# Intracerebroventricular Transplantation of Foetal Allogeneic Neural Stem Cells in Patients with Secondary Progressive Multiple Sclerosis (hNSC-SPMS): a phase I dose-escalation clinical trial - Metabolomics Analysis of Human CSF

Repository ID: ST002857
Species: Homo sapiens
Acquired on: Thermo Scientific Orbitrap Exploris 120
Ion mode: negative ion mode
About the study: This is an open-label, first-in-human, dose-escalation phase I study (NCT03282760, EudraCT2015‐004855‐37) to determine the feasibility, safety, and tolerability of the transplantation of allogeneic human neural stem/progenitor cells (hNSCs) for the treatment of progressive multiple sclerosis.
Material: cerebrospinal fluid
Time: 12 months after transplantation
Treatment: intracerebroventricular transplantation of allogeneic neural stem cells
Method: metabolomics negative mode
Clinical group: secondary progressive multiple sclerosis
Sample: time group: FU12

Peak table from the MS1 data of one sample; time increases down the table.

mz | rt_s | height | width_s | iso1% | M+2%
589.336 | 225 | 8.6e4 | 2 | - | -
179.056 | 225 | 6.9e4 | 10 | - | -
403.289 | 225 | 6.9e4 | 2 | - | -
378.294 | 225 | 6.9e4 | 2 | - | -
72.993 | 225 | 6.7e4 | 3 | - | -
256.236 | 226 | 3.7e5 | 14 | - | -
685.115 | 226 | 3.4e5 | 2 | 52 | 34
94.981 | 226 | 3.4e5 | 2 | - | -
172.958 | 226 | 2.8e5 | 1 | - | -
129.056 | 226 | 2.6e5 | 5 | - | -
232.925 | 226 | 2.5e5 | 1 | - | -
820.607 | 226 | 2.4e5 | 2 | 61 | -
281.249 | 226 | 2.1e5 | 7 | - | -
198.932 | 226 | 1.4e5 | 2 | - | -
170.007 | 226 | 1.3e5 | 2 | - | -
248.582 | 226 | 1.2e5 | 2 | - | -
116.035 | 226 | 1.0e5 | 2 | - | -
843.660 | 226 | 9.9e4 | 4 | 68 | -
159.942 | 226 | 9.2e4 | 3 | - | -
185.043 | 226 | 8.9e4 | 1 | - | -
152.986 | 226 | 8.8e4 | 2 | - | -
171.066 | 226 | 7.6e4 | 4 | - | -
390.295 | 226 | 6.4e5 | 12 | 12 | -
669.175 | 226 | 4.1e5 | 2 | 57 | 38
818.592 | 226 | 4.0e5 | 2 | 43 | -
792.576 | 226 | 3.8e5 | 2 | 41 | -
103.004 | 226 | 3.1e5 | 2 | - | -
117.019 | 226 | 2.7e5 | 2 | - | -
179.035 | 226 | 2.3e5 | 2 | - | -
341.109 | 226 | 1.9e5 | 1 | - | -
136.863 | 226 | 1.8e5 | 1 | - | -
174.887 | 226 | 1.8e5 | 14 | - | -
161.914 | 226 | 1.5e5 | 2 | - | -
377.299 | 226 | 1.5e5 | 3 | - | -
519.104 | 226 | 1.3e5 | 4 | - | -
778.561 | 226 | 1.2e5 | 2 | 66 | -
806.592 | 226 | 1.1e5 | 2 | - | -
306.196 | 226 | 1.1e5 | 3 | - | -
804.576 | 226 | 1.1e5 | 3 | - | -
131.035 | 226 | 1.0e5 | 6 | - | -
804.612 | 226 | 1.0e5 | 2 | - | -
130.957 | 226 | 6.6e4 | 2 | - | -
705.097 | 226 | 6.6e4 | 3 | - | -
279.233 | 226 | 6.5e4 | 7 | - | -
816.576 | 226 | 6.3e4 | 2 | - | -
844.607 | 226 | 1.1e6 | 2 | 58 | -
519.391 | 226 | 1.0e6 | 3 | - | -
351.203 | 226 | 6.2e5 | 3 | 15 | -
593.122 | 226 | 6.0e5 | 12 | 54 | 29
160.936 | 226 | 4.2e5 | 2 | - | -
830.592 | 226 | 3.3e5 | 2 | 59 | -
221.800 | 226 | 2.2e5 | 2 | - | -
820.563 | 226 | 2.1e5 | 2 | 51 | -
869.675 | 226 | 1.9e5 | 2 | 67 | -
832.607 | 226 | 1.7e5 | 2 | 65 | -
871.691 | 226 | 1.6e5 | 3 | - | -
683.172 | 226 | 1.5e5 | 6 | - | -
75.009 | 226 | 1.4e5 | 3 | - | -
617.231 | 226 | 1.3e5 | 2 | - | -
132.900 | 226 | 1.2e5 | 3 | - | -
743.194 | 226 | 1.1e5 | 4 | - | -
201.906 | 226 | 9.4e4 | 1 | - | -
137.892 | 226 | 9.1e4 | 1 | - | -
103.957 | 226 | 8.8e4 | 2 | - | -
729.142 | 226 | 7.2e4 | 2 | - | -
521.137 | 226 | 1.2e6 | 21 | 39 | 22
655.159 | 226 | 4.9e5 | 3 | 47 | 29
169.834 | 226 | 2.9e5 | 1 | - | -
167.837 | 226 | 2.8e5 | 1 | - | -
223.798 | 226 | 2.3e5 | 3 | - | -
446.085 | 226 | 1.8e5 | 6 | - | -
92.928 | 226 | 1.5e5 | 5 | - | -
225.796 | 226 | 1.3e5 | 2 | - | -
536.381 | 226 | 9.2e4 | 4 | - | -
403.270 | 226 | 7.3e4 | 6 | - | -
715.126 | 226 | 6.8e4 | 2 | - | -
870.622 | 226 | 6.7e4 | 2 | - | -
730.142 | 226 | 6.5e4 | 2 | - | -
371.120 | 226 | 6.4e4 | 2 | - | -
173.082 | 227 | 2.3e5 | 2 | - | -
214.833 | 227 | 1.7e5 | 3 | - | -
187.098 | 227 | 2.5e5 | 3 | - | -
145.051 | 227 | 1.7e5 | 4 | - | -
134.047 | 227 | 1.7e5 | 7 | - | -
136.863 | 227 | 1.6e5 | 1 | - | -
208.935 | 227 | 1.5e5 | 2 | - | -
212.835 | 227 | 1.6e5 | 5 | - | -
247.843 | 227 | 7.2e4 | 2 | - | -
201.026 | 228 | 1.2e6 | 1 | 9 | 15
217.003 | 228 | 7.1e5 | 1 | - | -
234.976 | 228 | 6.1e5 | 2 | 5 | 43
235.974 | 228 | 3.5e5 | 2 | - | -
223.021 | 228 | 2.3e5 | 2 | - | -
187.010 | 228 | 2.3e5 | 1 | - | -
146.966 | 228 | 2.2e5 | 1 | - | -
202.987 | 228 | 1.7e5 | 1 | - | -
174.002 | 228 | 1.7e5 | 1 | - | -
100.934 | 228 | 1.6e5 | 5 | - | -
119.947 | 228 | 1.2e5 | 2 | - | -
209.004 | 228 | 9.0e4 | 1 | - | -
